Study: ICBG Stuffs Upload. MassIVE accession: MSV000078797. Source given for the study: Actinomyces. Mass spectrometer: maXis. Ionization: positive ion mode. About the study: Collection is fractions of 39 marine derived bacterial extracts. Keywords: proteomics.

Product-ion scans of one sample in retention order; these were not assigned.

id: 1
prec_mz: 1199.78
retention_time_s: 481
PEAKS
{93.07, 26}
{109.87, 29}
{125.52, 27}
{226.96, 24}
{312.03, 19}
{382.22, 21}
{389.17, 20}
{391.23, 24}
{430.92, 23}
{445.78, 20}
{456.84, 18}
{531.47, 26}
{561.45, 22}
{567.89, 22}
{603.35, 18}
{605.42, 20}
{606.18, 27}
{613.77, 22}
{654.75, 22}
{670.81, 19}
{685.43, 18}
{798.66, 27}
{799.76, 22}
{849.38, 24}
{883.72, 23}
{914.33, 19}
{922.58, 23}
{923.96, 20}
{928.20, 22}
{941.21, 20}
{1038.83, 19}
{1094.98, 20}
{1177.15, 19}
{1197.10, 19}
{1199.77, 100}
{1199.88, 23}

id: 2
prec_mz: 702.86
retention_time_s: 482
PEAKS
{90.97, 12}
{138.16, 12}
{139.08, 13}
{158.54, 18}
{158.96, 43}
{188.02, 11}
{221.11, 12}
{226.95, 100}
{275.14, 12}
{321.16, 14}
{322.26, 11}
{326.03, 11}
{330.88, 11}
{362.93, 14}
{380.42, 12}
{428.77, 14}
{430.90, 18}
{435.24, 10}
{438.94, 11}
{471.27, 11}
{519.81, 14}
{540.28, 11}
{583.39, 11}
{605.39, 10}
{633.56, 11}
{666.42, 12}
{672.70, 11}
{677.80, 13}
{683.12, 12}
{683.44, 16}
{699.40, 11}
{699.97, 14}
{700.64, 14}
{700.96, 11}
{702.57, 11}
{702.65, 19}

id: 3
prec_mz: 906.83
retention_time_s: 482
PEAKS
{64.04, 16}
{90.98, 19}
{93.68, 16}
{158.96, 49}
{218.91, 24}
{226.95, 100}
{227.95, 19}
{227.96, 16}
{228.96, 28}
{294.93, 21}
{358.13, 19}
{362.92, 58}
{363.93, 16}
{371.25, 16}
{397.20, 16}
{404.26, 17}
{406.79, 19}
{430.91, 42}
{430.95, 16}
{457.77, 18}
{463.32, 17}
{474.91, 16}
{484.83, 17}
{496.32, 19}
{498.89, 15}
{500.92, 24}
{507.15, 18}
{611.61, 16}
{640.68, 26}
{646.21, 26}
{742.79, 18}
{818.57, 17}
{839.58, 19}
{897.60, 20}
{903.78, 16}
{906.74, 16}

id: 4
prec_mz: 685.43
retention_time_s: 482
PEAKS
{158.97, 21}
{162.94, 16}
{193.09, 21}
{200.06, 22}
{214.03, 26}
{226.96, 22}
{257.83, 20}
{299.26, 18}
{311.30, 17}
{335.15, 17}
{342.35, 16}
{359.01, 16}
{359.09, 17}
{362.28, 16}
{392.86, 15}
{401.30, 18}
{408.76, 20}
{413.49, 22}
{420.50, 19}
{438.79, 21}
{451.37, 19}
{456.78, 19}
{509.74, 20}
{515.36, 20}
{535.22, 18}
{617.33, 16}
{656.42, 17}
{658.93, 17}
{682.64, 18}
{683.15, 19}
{683.57, 30}
{683.85, 20}
{685.39, 34}
{685.44, 100}
{685.52, 16}
{685.61, 23}

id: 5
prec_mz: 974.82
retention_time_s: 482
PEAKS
{103.54, 17}
{105.53, 14}
{122.03, 15}
{158.97, 33}
{159.97, 13}
{162.95, 15}
{226.91, 14}
{226.95, 100}
{259.11, 16}
{288.95, 22}
{294.93, 21}
{330.25, 16}
{359.25, 18}
{362.93, 47}
{362.96, 24}
{370.95, 15}
{403.82, 13}
{405.27, 13}
{421.35, 14}
{430.91, 46}
{498.84, 14}
{499.90, 17}
{521.23, 13}
{525.27, 17}
{534.31, 14}
{547.29, 14}
{572.38, 15}
{573.40, 14}
{675.78, 15}
{718.01, 14}
{725.92, 21}
{728.81, 16}
{734.69, 17}
{923.72, 14}
{944.65, 14}
{947.10, 17}

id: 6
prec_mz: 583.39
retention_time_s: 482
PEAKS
{91.98, 20}
{113.61, 17}
{174.93, 19}
{198.95, 12}
{212.93, 12}
{222.90, 13}
{226.95, 16}
{238.99, 13}
{240.94, 24}
{241.02, 17}
{242.92, 22}
{242.94, 15}
{247.15, 19}
{259.70, 14}
{296.20, 25}
{303.16, 14}
{308.90, 14}
{316.26, 16}
{327.27, 16}
{366.84, 13}
{382.00, 16}
{404.82, 16}
{405.86, 15}
{420.82, 14}
{436.80, 14}
{440.38, 15}
{446.44, 17}
{455.23, 17}
{466.86, 16}
{481.25, 14}
{499.43, 17}
{519.29, 27}
{559.85, 18}
{581.33, 15}
{583.17, 19}
{583.39, 100}

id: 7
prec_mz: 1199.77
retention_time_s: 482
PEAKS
{69.53, 20}
{158.96, 48}
{219.18, 26}
{226.95, 24}
{249.11, 24}
{286.14, 18}
{329.24, 19}
{355.13, 23}
{362.93, 19}
{370.02, 20}
{370.82, 17}
{396.32, 18}
{446.35, 21}
{501.96, 20}
{521.06, 22}
{525.33, 20}
{537.39, 28}
{583.88, 22}
{587.32, 19}
{604.86, 24}
{623.33, 18}
{636.46, 19}
{646.80, 26}
{660.78, 30}
{719.96, 19}
{787.71, 22}
{794.77, 20}
{857.36, 24}
{867.76, 24}
{902.02, 22}
{914.98, 30}
{920.13, 29}
{939.24, 32}
{1198.12, 18}
{1199.77, 100}
{1199.96, 25}

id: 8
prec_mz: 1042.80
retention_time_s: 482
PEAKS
{55.49, 36}
{151.97, 33}
{158.96, 31}
{167.06, 31}
{183.59, 35}
{187.58, 34}
{193.12, 44}
{218.05, 46}
{226.95, 100}
{228.96, 36}
{243.13, 53}
{267.11, 35}
{281.14, 36}
{292.51, 35}
{298.92, 38}
{301.06, 37}
{317.20, 31}
{354.20, 36}
{361.66, 41}
{362.92, 72}
{362.96, 66}
{381.22, 33}
{420.89, 51}
{430.91, 38}
{498.90, 41}
{502.14, 31}
{544.76, 35}
{566.89, 40}
{633.39, 39}
{647.41, 35}
{687.45, 36}
{703.04, 34}
{751.85, 36}
{853.82, 31}
{975.64, 43}
{1043.02, 34}

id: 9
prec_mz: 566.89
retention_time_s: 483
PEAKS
{57.60, 38}
{77.61, 22}
{116.05, 29}
{121.05, 27}
{132.10, 22}
{135.00, 23}
{138.82, 25}
{153.53, 27}
{158.96, 94}
{159.00, 29}
{162.75, 18}
{188.98, 26}
{203.65, 33}
{207.11, 30}
{209.52, 40}
{226.95, 100}
{227.97, 34}
{233.12, 24}
{263.13, 28}
{298.07, 22}
{314.87, 26}
{326.20, 21}
{349.16, 19}
{380.25, 21}
{387.23, 20}
{428.31, 24}
{437.96, 17}
{489.15, 25}
{490.90, 30}
{505.49, 27}
{510.39, 24}
{532.34, 29}
{545.45, 21}
{563.37, 22}
{564.40, 22}
{564.45, 27}

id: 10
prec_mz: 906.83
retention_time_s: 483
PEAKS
{107.53, 15}
{125.12, 15}
{158.97, 13}
{178.42, 16}
{226.95, 100}
{228.95, 12}
{270.98, 13}
{285.12, 16}
{293.17, 17}
{294.93, 15}
{301.17, 11}
{304.09, 20}
{343.29, 13}
{362.92, 23}
{363.94, 13}
{364.34, 15}
{403.31, 11}
{429.32, 12}
{430.92, 19}
{438.83, 12}
{448.90, 12}
{461.32, 11}
{469.33, 13}
{492.89, 12}
{498.94, 11}
{563.78, 11}
{587.86, 15}
{637.56, 12}
{645.71, 12}
{671.61, 11}
{692.28, 13}
{695.32, 13}
{721.78, 13}
{775.76, 13}
{787.57, 12}
{904.11, 13}

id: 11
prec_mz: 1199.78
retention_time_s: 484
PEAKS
{84.85, 18}
{107.77, 12}
{117.64, 19}
{123.06, 21}
{158.96, 28}
{203.99, 14}
{217.70, 17}
{219.18, 33}
{219.20, 11}
{226.95, 25}
{261.07, 14}
{275.08, 14}
{279.16, 12}
{306.89, 11}
{309.12, 12}
{329.25, 14}
{362.93, 12}
{388.86, 11}
{451.04, 11}
{479.95, 13}
{491.49, 18}
{519.27, 12}
{601.81, 12}
{696.80, 11}
{703.11, 11}
{842.72, 16}
{862.55, 12}
{863.73, 15}
{886.21, 12}
{900.57, 18}
{949.43, 13}
{1037.03, 14}
{1082.60, 11}
{1199.55, 12}
{1199.77, 100}
{1199.98, 15}

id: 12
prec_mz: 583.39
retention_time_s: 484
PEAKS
{76.77, 23}
{200.84, 24}
{216.09, 20}
{222.89, 23}
{226.96, 20}
{241.92, 19}
{257.26, 18}
{266.07, 20}
{266.87, 21}
{293.17, 27}
{312.83, 27}
{312.89, 20}
{321.12, 19}
{331.87, 21}
{334.98, 24}
{362.25, 18}
{371.23, 25}
{384.82, 19}
{404.82, 31}
{412.16, 20}
{439.32, 25}
{450.37, 21}
{493.23, 25}
{496.65, 21}
{505.26, 19}
{505.32, 21}
{547.35, 36}
{553.28, 25}
{553.41, 19}
{581.27, 19}
{581.49, 20}
{583.39, 100}
{583.47, 18}

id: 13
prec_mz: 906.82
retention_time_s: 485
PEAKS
{68.59, 8}
{75.59, 11}
{117.09, 14}
{135.00, 11}
{158.96, 24}
{162.05, 10}
{226.23, 8}
{226.95, 100}
{227.97, 8}
{273.12, 9}
{278.20, 10}
{297.01, 11}
{311.31, 14}
{327.10, 10}
{362.92, 20}
{420.95, 12}
{423.16, 8}
{430.91, 20}
{442.92, 8}
{487.39, 8}
{498.92, 9}
{503.90, 9}
{520.82, 9}
{566.95, 8}
{573.52, 13}
{635.36, 8}
{639.46, 9}
{646.82, 10}
{672.70, 8}
{683.57, 9}
{746.76, 8}
{750.70, 10}
{811.64, 8}
{874.09, 11}
{902.66, 9}
{903.12, 11}

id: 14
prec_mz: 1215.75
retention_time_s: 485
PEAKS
{64.40, 31}
{143.90, 23}
{148.55, 18}
{226.94, 26}
{265.96, 15}
{362.92, 23}
{399.21, 20}
{430.91, 18}
{474.88, 20}
{491.27, 22}
{522.00, 15}
{542.78, 15}
{596.83, 18}
{610.92, 22}
{616.80, 16}
{617.16, 18}
{657.60, 17}
{700.75, 17}
{717.30, 21}
{734.72, 20}
{740.82, 28}
{767.23, 15}
{782.80, 17}
{809.66, 17}
{849.71, 15}
{876.29, 19}
{896.81, 16}
{912.73, 18}
{923.97, 15}
{937.68, 20}
{950.63, 19}
{962.16, 16}
{986.72, 16}
{1167.34, 17}
{1215.75, 100}
{1215.93, 18}

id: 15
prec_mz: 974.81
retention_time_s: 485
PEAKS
{90.07, 21}
{109.89, 16}
{111.64, 17}
{149.57, 15}
{158.96, 22}
{192.42, 13}
{226.95, 100}
{227.95, 19}
{251.11, 14}
{270.21, 19}
{283.26, 15}
{294.95, 36}
{298.92, 16}
{362.93, 47}
{385.17, 16}
{391.00, 13}
{419.33, 17}
{430.92, 46}
{480.11, 13}
{499.89, 17}
{565.06, 13}
{566.88, 24}
{567.90, 17}
{634.87, 14}
{645.79, 14}
{685.46, 19}
{704.88, 19}
{712.36, 14}
{725.38, 14}
{739.15, 14}
{770.87, 13}
{777.33, 14}
{795.38, 16}
{805.12, 15}
{908.67, 17}
{975.12, 17}

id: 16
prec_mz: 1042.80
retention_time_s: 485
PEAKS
{78.30, 21}
{105.39, 28}
{158.97, 22}
{226.95, 100}
{227.95, 26}
{228.96, 24}
{269.11, 21}
{307.16, 30}
{338.03, 22}
{362.93, 25}
{373.27, 21}
{375.25, 21}
{381.70, 25}
{406.41, 29}
{429.11, 21}
{430.91, 60}
{430.95, 32}
{432.91, 24}
{441.30, 21}
{465.71, 23}
{466.22, 21}
{498.90, 33}
{500.46, 24}
{551.30, 25}
{566.88, 23}
{634.85, 25}
{636.85, 24}
{638.78, 25}
{673.20, 25}
{676.42, 22}
{679.73, 28}
{773.93, 24}
{818.78, 25}
{837.70, 21}
{860.79, 25}
{904.80, 23}

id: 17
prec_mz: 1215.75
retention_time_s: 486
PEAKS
{68.07, 27}
{91.19, 25}
{158.96, 41}
{226.95, 100}
{242.92, 24}
{270.98, 34}
{367.78, 27}
{399.18, 28}
{419.15, 30}
{430.88, 33}
{430.91, 28}
{447.91, 33}
{465.22, 29}
{570.85, 27}
{593.73, 28}
{643.10, 29}
{660.79, 27}
{673.51, 27}
{681.43, 29}
{694.78, 33}
{738.70, 27}
{792.69, 27}
{812.04, 32}
{840.66, 27}
{851.76, 30}
{854.85, 30}
{863.21, 28}
{891.75, 26}
{976.30, 40}
{1056.40, 25}
{1096.61, 24}
{1130.58, 26}
{1213.18, 33}
{1214.15, 28}
{1215.74, 80}
{1215.97, 31}

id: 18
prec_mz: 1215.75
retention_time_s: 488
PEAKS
{158.96, 49}
{158.98, 35}
{173.05, 50}
{226.95, 79}
{248.22, 40}
{257.59, 40}
{294.94, 34}
{336.93, 32}
{430.91, 34}
{470.18, 50}
{472.90, 46}
{490.80, 38}
{503.34, 33}
{515.19, 39}
{557.49, 35}
{565.07, 32}
{566.87, 34}
{603.11, 41}
{608.88, 34}
{619.75, 64}
{671.48, 41}
{721.66, 36}
{723.66, 32}
{724.77, 46}
{770.26, 43}
{797.74, 44}
{825.81, 36}
{874.71, 44}
{948.63, 50}
{1015.70, 38}
{1035.69, 36}
{1037.05, 44}
{1158.90, 49}
{1186.26, 35}
{1198.86, 34}
{1215.75, 100}

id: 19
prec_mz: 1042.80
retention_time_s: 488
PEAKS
{90.97, 25}
{137.57, 27}
{155.60, 24}
{158.96, 81}
{159.97, 22}
{195.10, 21}
{195.72, 31}
{223.19, 21}
{226.95, 100}
{227.95, 21}
{277.19, 21}
{294.94, 38}
{345.01, 22}
{347.17, 21}
{351.17, 29}
{357.21, 21}
{362.92, 39}
{372.29, 21}
{381.31, 24}
{430.15, 23}
{430.92, 56}
{430.96, 23}
{431.91, 21}
{433.69, 21}
{498.90, 23}
{540.25, 21}
{566.23, 27}
{566.92, 21}
{567.88, 23}
{676.16, 24}
{691.14, 23}
{711.43, 22}
{726.20, 22}
{854.80, 22}
{914.52, 23}
{1042.71, 23}

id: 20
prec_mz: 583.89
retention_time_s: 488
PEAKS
{90.98, 21}
{111.12, 27}
{158.97, 100}
{162.95, 23}
{226.95, 25}
{228.31, 24}
{230.11, 28}
{245.00, 34}
{257.07, 24}
{270.98, 24}
{279.19, 25}
{280.22, 30}
{304.87, 30}
{329.24, 25}
{347.19, 25}
{405.92, 23}
{447.37, 25}
{500.25, 28}
{517.23, 22}
{524.44, 25}
{532.33, 21}
{548.67, 32}
{558.81, 25}
{579.06, 22}
{581.32, 32}
{581.37, 27}
{583.88, 60}

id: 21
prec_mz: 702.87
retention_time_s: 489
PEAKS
{84.89, 10}
{90.98, 23}
{113.10, 10}
{114.11, 10}
{158.96, 54}
{177.96, 13}
{182.96, 12}
{185.07, 10}
{215.86, 10}
{226.95, 100}
{227.94, 11}
{250.18, 13}
{252.87, 10}
{270.97, 10}
{277.17, 10}
{291.07, 10}
{322.86, 10}
{340.80, 10}
{371.15, 10}
{399.18, 11}
{402.35, 10}
{406.91, 13}
{427.29, 10}
{430.91, 17}
{538.20, 12}
{590.81, 10}
{600.58, 11}
{649.78, 10}
{659.31, 18}
{677.46, 10}
{698.97, 15}
{699.60, 10}
{699.97, 11}
{700.48, 13}
{700.61, 10}
{700.66, 10}

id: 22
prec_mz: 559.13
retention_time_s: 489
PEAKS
{60.92, 22}
{96.76, 28}
{141.96, 27}
{162.95, 28}
{208.95, 23}
{218.95, 27}
{222.92, 27}
{225.04, 22}
{226.95, 30}
{237.08, 20}
{255.16, 21}
{260.23, 27}
{266.04, 23}
{330.89, 21}
{333.20, 22}
{361.26, 22}
{366.90, 22}
{369.14, 21}
{377.20, 23}
{421.85, 28}
{427.30, 21}
{454.43, 22}
{501.37, 22}
{502.37, 22}
{525.35, 21}
{555.89, 34}
{556.33, 26}
{557.34, 24}
{557.48, 32}
{559.12, 80}
{559.15, 100}
{559.20, 20}
{559.24, 23}
{559.37, 20}
{559.47, 26}
{559.50, 22}

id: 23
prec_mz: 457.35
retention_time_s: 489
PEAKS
{123.08, 24}
{162.93, 14}
{184.88, 12}
{208.96, 20}
{248.17, 16}
{249.15, 19}
{254.67, 15}
{267.49, 20}
{298.91, 20}
{329.14, 15}
{362.30, 12}
{363.28, 16}
{367.30, 21}
{393.20, 17}
{417.38, 16}
{422.76, 13}
{425.18, 18}
{429.35, 14}
{443.35, 13}
{454.26, 20}
{455.24, 18}
{457.35, 100}
{457.40, 15}
{457.61, 5}

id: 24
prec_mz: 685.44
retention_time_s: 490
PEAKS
{64.14, 10}
{159.98, 16}
{208.95, 15}
{226.94, 28}
{239.12, 13}
{251.53, 15}
{252.88, 14}
{252.90, 12}
{253.89, 11}
{341.18, 12}
{343.23, 18}
{349.22, 17}
{375.21, 15}
{441.29, 11}
{469.33, 13}
{473.35, 11}
{484.28, 11}
{485.29, 15}
{528.30, 11}
{544.40, 12}
{612.59, 11}
{626.55, 11}
{645.50, 11}
{647.47, 12}
{649.44, 13}
{669.50, 12}
{682.55, 13}
{683.47, 23}
{683.57, 15}
{683.63, 12}
{683.72, 14}
{685.09, 13}
{685.36, 12}
{685.43, 100}
{685.61, 15}
{685.69, 11}

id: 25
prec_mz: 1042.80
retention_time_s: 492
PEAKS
{87.27, 28}
{116.12, 27}
{123.61, 25}
{135.00, 32}
{142.98, 32}
{154.06, 38}
{158.31, 37}
{158.96, 73}
{170.90, 27}
{213.65, 35}
{216.50, 30}
{226.95, 100}
{273.15, 28}
{303.13, 25}
{321.19, 25}
{348.98, 28}
{362.92, 44}
{363.00, 34}
{381.19, 26}
{401.18, 25}
{430.91, 48}
{437.06, 25}
{440.18, 26}
{498.92, 39}
{517.45, 28}
{566.89, 51}
{593.26, 25}
{603.31, 26}
{634.88, 27}
{686.48, 31}
{691.77, 29}
{706.77, 26}
{741.31, 28}
{874.96, 25}
{903.11, 33}
{1039.72, 28}

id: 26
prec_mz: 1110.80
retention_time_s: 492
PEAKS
{120.99, 21}
{175.71, 25}
{179.84, 30}
{198.02, 21}
{200.94, 26}
{209.19, 28}
{223.09, 28}
{226.95, 100}
{258.88, 27}
{362.55, 27}
{362.92, 51}
{420.86, 21}
{430.91, 47}
{433.30, 22}
{437.17, 21}
{447.30, 31}
{448.40, 29}
{450.03, 29}
{498.89, 22}
{566.91, 34}
{568.84, 47}
{585.62, 26}
{587.40, 23}
{628.52, 25}
{667.74, 27}
{691.87, 24}
{702.86, 27}
{704.90, 24}
{725.79, 26}
{763.20, 23}
{807.44, 24}
{825.74, 24}
{835.72, 23}
{839.73, 27}
{990.56, 23}
{1104.31, 22}

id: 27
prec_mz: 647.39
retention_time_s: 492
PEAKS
{87.69, 26}
{116.28, 37}
{125.11, 32}
{135.00, 27}
{149.13, 29}
{156.07, 44}
{158.96, 100}
{162.95, 27}
{173.12, 34}
{189.01, 30}
{193.04, 41}
{197.08, 26}
{226.95, 60}
{240.92, 29}
{263.13, 34}
{270.99, 35}
{313.18, 38}
{331.18, 38}
{335.14, 32}
{337.12, 28}
{413.28, 30}
{466.91, 36}
{487.33, 27}
{493.27, 37}
{567.33, 29}
{579.33, 28}
{603.42, 28}
{603.57, 33}
{609.41, 27}
{613.29, 34}
{644.62, 31}
{645.36, 34}
{645.53, 32}
{647.39, 58}
{647.40, 32}
{647.49, 33}

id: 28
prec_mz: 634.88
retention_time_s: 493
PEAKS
{87.60, 15}
{100.06, 14}
{117.66, 17}
{122.89, 16}
{133.65, 17}
{142.26, 18}
{154.18, 15}
{158.96, 100}
{159.97, 20}
{165.09, 16}
{208.10, 18}
{219.48, 20}
{225.90, 18}
{226.95, 50}
{227.01, 16}
{227.95, 13}
{297.00, 16}
{311.33, 14}
{333.13, 18}
{343.09, 15}
{348.35, 14}
{349.13, 14}
{356.88, 14}
{366.91, 20}
{394.27, 15}
{437.18, 15}
{455.38, 14}
{495.36, 14}
{523.34, 17}
{577.41, 16}
{602.34, 16}
{610.36, 14}
{631.40, 14}
{631.46, 16}
{631.51, 15}
{634.93, 25}

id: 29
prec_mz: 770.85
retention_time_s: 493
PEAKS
{47.69, 13}
{79.55, 10}
{90.77, 13}
{90.96, 16}
{158.96, 48}
{162.88, 11}
{165.06, 10}
{188.07, 10}
{216.91, 13}
{226.95, 100}
{227.96, 22}
{233.94, 10}
{263.13, 12}
{279.19, 10}
{294.94, 10}
{297.18, 10}
{330.26, 13}
{362.93, 17}
{400.26, 10}
{427.32, 15}
{445.36, 12}
{495.26, 14}
{531.82, 10}
{534.75, 18}
{586.56, 10}
{613.47, 11}
{625.31, 12}
{686.91, 10}
{694.43, 12}
{735.51, 10}
{761.18, 10}
{767.45, 11}
{768.58, 11}
{768.68, 10}
{770.50, 13}
{770.67, 12}

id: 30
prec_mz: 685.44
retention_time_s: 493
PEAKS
{115.43, 14}
{120.27, 17}
{125.10, 15}
{145.96, 13}
{158.96, 14}
{162.94, 14}
{174.07, 15}
{186.12, 16}
{212.92, 13}
{226.94, 13}
{228.08, 14}
{285.17, 13}
{298.91, 13}
{343.14, 13}
{360.89, 13}
{366.93, 14}
{373.36, 15}
{374.34, 13}
{417.33, 14}
{456.80, 17}
{487.40, 15}
{531.87, 13}
{539.45, 16}
{545.08, 14}
{547.54, 13}
{566.87, 14}
{583.45, 16}
{585.37, 17}
{602.86, 13}
{614.05, 16}
{641.51, 15}
{682.44, 13}
{683.36, 25}
{683.60, 13}
{685.24, 16}
{685.44, 100}

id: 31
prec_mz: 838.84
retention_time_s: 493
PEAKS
{77.40, 11}
{78.45, 11}
{83.16, 14}
{85.08, 11}
{85.52, 12}
{110.94, 11}
{135.00, 10}
{136.06, 11}
{157.82, 15}
{157.98, 11}
{158.97, 22}
{159.96, 12}
{226.95, 100}
{226.98, 11}
{229.97, 12}
{247.82, 13}
{291.22, 11}
{294.94, 23}
{343.13, 10}
{345.21, 9}
{362.93, 32}
{401.22, 13}
{425.54, 12}
{430.91, 16}
{453.81, 11}
{457.19, 10}
{491.30, 11}
{499.30, 10}
{501.07, 11}
{503.36, 12}
{535.29, 12}
{547.36, 10}
{594.50, 14}
{715.07, 10}
{721.47, 10}
{815.57, 10}

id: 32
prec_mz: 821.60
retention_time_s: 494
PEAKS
{95.77, 23}
{135.00, 27}
{157.10, 28}
{158.98, 22}
{179.07, 19}
{184.07, 19}
{198.04, 26}
{223.09, 32}
{226.94, 42}
{263.13, 24}
{273.18, 24}
{274.17, 19}
{298.93, 26}
{309.99, 22}
{346.95, 24}
{413.18, 22}
{445.30, 23}
{472.91, 26}
{485.27, 19}
{489.84, 23}
{530.46, 25}
{561.37, 21}
{610.80, 22}
{613.53, 28}
{619.17, 20}
{626.00, 19}
{637.89, 24}
{656.76, 26}
{659.12, 20}
{689.59, 25}
{714.30, 21}
{764.76, 27}
{817.61, 22}
{818.28, 22}
{821.51, 22}
{821.61, 100}

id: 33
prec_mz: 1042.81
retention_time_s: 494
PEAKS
{123.60, 14}
{137.14, 17}
{151.40, 13}
{158.97, 28}
{161.06, 16}
{226.95, 100}
{227.95, 14}
{270.98, 13}
{301.09, 17}
{315.00, 14}
{362.93, 66}
{362.97, 24}
{364.96, 20}
{367.12, 15}
{371.25, 18}
{381.18, 13}
{390.26, 13}
{401.70, 14}
{427.31, 12}
{430.91, 52}
{434.89, 17}
{489.14, 16}
{498.91, 24}
{498.96, 15}
{524.34, 15}
{536.92, 14}
{566.90, 22}
{567.19, 17}
{572.36, 14}
{603.03, 13}
{636.88, 14}
{685.46, 13}
{698.54, 16}
{770.84, 12}
{861.54, 13}
{1039.38, 17}

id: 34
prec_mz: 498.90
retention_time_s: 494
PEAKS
{65.19, 27}
{90.97, 27}
{91.34, 12}
{137.09, 18}
{152.51, 17}
{158.49, 9}
{158.96, 100}
{159.97, 31}
{162.94, 29}
{164.11, 16}
{184.89, 20}
{221.12, 33}
{226.95, 96}
{227.95, 24}
{229.95, 20}
{230.93, 46}
{239.12, 9}
{247.81, 27}
{252.89, 33}
{261.60, 22}
{292.14, 24}
{298.90, 25}
{303.19, 10}
{327.16, 33}
{327.21, 26}
{335.14, 33}
{338.60, 30}
{364.89, 20}
{408.12, 28}
{420.84, 20}
{429.89, 17}
{443.24, 22}
{472.78, 18}
{479.33, 21}
{496.34, 43}
{497.27, 28}

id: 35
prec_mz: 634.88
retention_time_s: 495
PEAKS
{63.94, 11}
{101.50, 12}
{123.05, 14}
{125.94, 12}
{158.96, 100}
{163.08, 15}
{172.59, 12}
{174.88, 12}
{184.89, 11}
{190.49, 10}
{198.90, 10}
{218.92, 10}
{226.95, 81}
{226.98, 10}
{227.96, 13}
{237.11, 12}
{245.61, 9}
{260.17, 11}
{280.91, 10}
{283.26, 11}
{375.28, 11}
{403.84, 9}
{416.24, 9}
{429.22, 10}
{437.19, 10}
{447.29, 12}
{485.28, 10}
{551.43, 10}
{573.43, 15}
{587.47, 12}
{591.20, 17}
{609.76, 16}
{610.37, 17}
{632.93, 12}
{633.29, 10}
{634.90, 11}

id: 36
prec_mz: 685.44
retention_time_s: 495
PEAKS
{120.98, 14}
{152.36, 13}
{158.97, 29}
{184.07, 13}
{214.05, 13}
{226.95, 20}
{227.95, 14}
{268.96, 13}
{315.92, 15}
{347.26, 13}
{356.90, 15}
{357.12, 15}
{366.17, 14}
{389.86, 13}
{392.25, 14}
{395.31, 13}
{411.72, 13}
{412.11, 14}
{415.29, 14}
{438.29, 14}
{465.95, 14}
{595.54, 14}
{610.72, 23}
{611.86, 14}
{623.50, 17}
{627.58, 17}
{628.42, 15}
{673.44, 13}
{683.13, 18}
{683.43, 15}
{683.58, 20}
{683.62, 17}
{683.93, 14}
{685.44, 100}
{685.55, 26}
{685.84, 14}

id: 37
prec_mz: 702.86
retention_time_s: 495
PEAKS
{54.45, 9}
{57.15, 9}
{66.06, 10}
{109.80, 10}
{115.07, 9}
{120.96, 9}
{158.96, 28}
{159.98, 11}
{165.05, 11}
{175.03, 9}
{191.84, 8}
{226.95, 100}
{227.96, 13}
{246.90, 11}
{279.19, 9}
{281.04, 10}
{291.16, 14}
{293.92, 9}
{298.91, 9}
{349.23, 9}
{362.92, 9}
{427.06, 8}
{429.03, 8}
{468.38, 11}
{473.31, 11}
{505.11, 10}
{533.49, 9}
{541.45, 11}
{543.46, 10}
{574.40, 12}
{611.39, 10}
{648.13, 10}
{670.45, 10}
{670.94, 9}
{686.19, 13}
{700.47, 10}

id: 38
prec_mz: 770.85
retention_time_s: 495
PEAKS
{62.35, 11}
{94.16, 10}
{95.93, 10}
{122.73, 10}
{130.97, 11}
{132.99, 10}
{138.90, 14}
{158.97, 17}
{159.96, 11}
{160.97, 11}
{175.03, 11}
{184.08, 10}
{201.04, 10}
{218.52, 12}
{226.95, 100}
{227.04, 11}
{231.06, 11}
{237.21, 14}
{255.17, 10}
{272.26, 11}
{294.94, 12}
{296.95, 11}
{297.20, 12}
{328.27, 11}
{335.23, 13}
{361.27, 11}
{362.92, 10}
{377.20, 10}
{388.86, 10}
{430.90, 11}
{430.94, 10}
{504.15, 16}
{595.52, 13}
{625.55, 10}
{746.16, 10}
{768.64, 14}

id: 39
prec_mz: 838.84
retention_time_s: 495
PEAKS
{46.13, 11}
{52.02, 15}
{90.98, 15}
{127.34, 12}
{142.83, 9}
{149.10, 9}
{158.96, 22}
{173.08, 12}
{179.12, 11}
{226.95, 100}
{228.95, 12}
{233.11, 12}
{294.94, 18}
{298.89, 9}
{324.83, 9}
{336.92, 9}
{362.93, 50}
{414.81, 12}
{415.34, 11}
{430.91, 26}
{430.96, 11}
{445.81, 11}
{498.94, 11}
{537.18, 11}
{541.56, 9}
{554.37, 9}
{589.48, 10}
{639.46, 9}
{751.55, 10}
{769.58, 10}
{770.54, 9}
{802.06, 9}
{805.52, 9}
{817.21, 12}
{836.22, 11}
{838.56, 10}

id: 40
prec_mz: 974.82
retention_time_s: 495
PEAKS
{54.48, 28}
{55.61, 23}
{118.11, 25}
{129.24, 22}
{158.96, 67}
{179.17, 24}
{179.64, 21}
{216.41, 25}
{216.92, 20}
{225.82, 25}
{226.95, 100}
{228.96, 19}
{294.95, 27}
{300.99, 25}
{309.13, 42}
{310.14, 20}
{362.92, 68}
{371.16, 20}
{389.07, 23}
{431.01, 25}
{432.91, 26}
{434.89, 25}
{460.64, 22}
{498.92, 38}
{566.88, 20}
{566.89, 26}
{672.43, 19}
{675.41, 21}
{683.60, 22}
{777.07, 21}
{792.87, 20}
{838.81, 22}
{854.79, 21}
{856.50, 21}
{883.61, 19}
{974.78, 19}
